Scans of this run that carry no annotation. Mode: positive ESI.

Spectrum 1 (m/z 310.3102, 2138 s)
mz,intensity
57.038,59
59.005,74
68.972,30
81.087,30
83.120,43
97.092,47
101.063,100
108.990,29
265.141,33
293.124,21

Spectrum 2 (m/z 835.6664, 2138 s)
mz,intensity
86.061,8
147.048,6
184.044,100
185.066,12
652.672,48
776.684,33

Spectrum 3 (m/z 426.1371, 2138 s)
mz,intensity
56.998,6
85.047,6
101.012,11
228.986,31
270.898,6
271.253,11
331.746,5
355.727,100
357.662,9
383.872,30

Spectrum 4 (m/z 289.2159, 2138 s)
mz,intensity
56.958,42
94.985,46
99.010,100
108.994,38
118.996,32
121.066,83
149.163,44
161.002,47
229.088,55
243.237,33

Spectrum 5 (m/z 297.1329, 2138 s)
mz,intensity
54.981,14
57.025,23
69.090,12
73.005,20
81.014,12
91.010,17
225.184,34
226.055,12
226.939,100
228.950,13

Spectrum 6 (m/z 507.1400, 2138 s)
mz,intensity
123.042,100
124.046,19
354.048,14
367.906,9
381.675,58
412.043,7
423.762,19
454.317,9
465.851,8
490.319,13

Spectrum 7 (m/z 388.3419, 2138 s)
mz,intensity
56.991,15
71.041,18
90.952,10
101.079,23
110.972,59
128.995,100
147.048,49
227.061,15
227.922,13
355.018,29

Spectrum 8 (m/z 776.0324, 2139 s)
mz,intensity
184.063,23
426.773,60
468.823,65
510.883,100
514.826,44
542.791,50
579.020,62
592.065,28
606.069,41
716.091,50

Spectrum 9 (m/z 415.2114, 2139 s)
mz,intensity
71.075,4
72.988,7
74.102,5
90.999,4
111.022,5
119.153,100
120.055,52
129.052,4
345.921,11

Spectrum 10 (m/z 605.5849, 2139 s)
mz,intensity
83.073,11
95.041,13
265.328,9
266.272,14
299.249,45
300.374,50
346.262,47
347.383,65
571.653,100
588.711,9

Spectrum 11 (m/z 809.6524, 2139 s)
mz,intensity
86.052,7
146.949,7
184.037,100
185.036,13
626.596,22
750.650,15

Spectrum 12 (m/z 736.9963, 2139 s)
mz,intensity
384.766,93
426.835,81
437.347,43
439.422,37
468.947,48
510.819,67
552.938,100
619.707,36
658.607,35
658.951,48

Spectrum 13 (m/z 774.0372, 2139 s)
mz,intensity
148.964,26
167.054,28
184.048,100
221.123,55
224.946,58
226.187,28
239.073,81
240.182,30
295.111,29
298.990,38

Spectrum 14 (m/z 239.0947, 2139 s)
mz,intensity
56.893,34
72.937,42
83.044,41
90.985,62
91.953,30
96.999,25
105.057,24
142.012,38
221.891,100
222.224,51

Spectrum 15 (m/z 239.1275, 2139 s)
mz,intensity
44.933,31
56.935,36
72.973,38
89.095,25
90.962,56
95.123,22
105.032,29
123.090,19
193.158,12
221.076,100

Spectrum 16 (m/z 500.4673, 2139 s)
mz,intensity
74.054,100
102.049,8
184.998,7
203.078,15
402.973,6
444.137,5

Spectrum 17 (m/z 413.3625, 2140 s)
mz,intensity
56.988,44
71.032,48
85.073,39
97.026,37
111.018,67
129.080,59
188.944,36
301.133,100
358.075,32
395.271,35

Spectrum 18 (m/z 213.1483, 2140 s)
mz,intensity
54.983,72
56.978,100
68.951,87
83.079,56
98.957,40
107.080,41
109.025,41
111.004,44
143.125,39
157.023,76

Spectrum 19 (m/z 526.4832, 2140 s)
mz,intensity
86.102,14
89.036,20
100.095,100
102.036,37
133.037,29
183.974,37
327.333,15
372.775,15
400.803,32
509.421,22

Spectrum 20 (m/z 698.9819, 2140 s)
mz,intensity
221.150,41
224.995,100
225.999,45
239.032,83
240.089,48
295.080,63
296.025,51
299.070,43
300.125,30
635.053,38

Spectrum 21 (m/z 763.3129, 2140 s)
mz,intensity
86.004,4
184.076,100
185.102,26
186.100,22
286.298,24
466.458,6
489.532,5
490.307,6
746.254,4

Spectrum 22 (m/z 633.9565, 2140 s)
mz,intensity
264.205,100
265.244,79
282.265,14
383.692,12
425.809,27
467.920,20
482.777,11
509.914,17
524.981,12
552.016,23

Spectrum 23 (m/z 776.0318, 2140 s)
mz,intensity
386.718,46
428.755,46
470.659,28
485.878,29
512.954,100
516.845,56
544.997,57
580.934,54
607.877,47
718.051,71

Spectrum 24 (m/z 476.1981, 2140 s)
mz,intensity
142.095,100
149.098,35
219.194,41
222.024,28
223.072,29
226.999,27
228.033,26
237.225,38
301.949,31
372.085,47

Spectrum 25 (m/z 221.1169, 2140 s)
mz,intensity
56.950,10
73.040,100
73.956,50
90.993,76
92.062,65
138.037,8
162.141,20
166.027,13
180.069,13
194.014,7

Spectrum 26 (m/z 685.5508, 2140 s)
mz,intensity
70.995,5
95.128,5
123.096,5
225.060,10
299.151,6
355.052,6
356.010,5
358.890,5
430.136,6
570.605,100

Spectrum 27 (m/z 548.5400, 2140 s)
mz,intensity
81.028,69
83.036,63
95.026,100
97.085,69
109.092,57
111.125,47
237.127,86
264.110,52
384.953,46
530.594,94

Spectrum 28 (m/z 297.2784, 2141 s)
mz,intensity
55.023,15
57.021,12
81.073,16
90.968,34
97.094,13
225.042,30
226.002,16
227.041,100
229.091,15
283.048,13

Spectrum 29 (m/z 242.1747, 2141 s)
mz,intensity
54.991,34
56.951,100
69.025,19
74.034,20
88.029,65
96.991,25
106.956,20
139.931,44
200.148,30
224.186,43

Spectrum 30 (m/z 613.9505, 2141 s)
mz,intensity
353.787,73
381.712,100
396.978,24
424.014,20
438.712,49
465.811,66
507.910,44
522.941,24
549.828,24
550.143,15

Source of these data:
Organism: Homo sapiens
MS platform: Orbitrap Eclipse
Sample: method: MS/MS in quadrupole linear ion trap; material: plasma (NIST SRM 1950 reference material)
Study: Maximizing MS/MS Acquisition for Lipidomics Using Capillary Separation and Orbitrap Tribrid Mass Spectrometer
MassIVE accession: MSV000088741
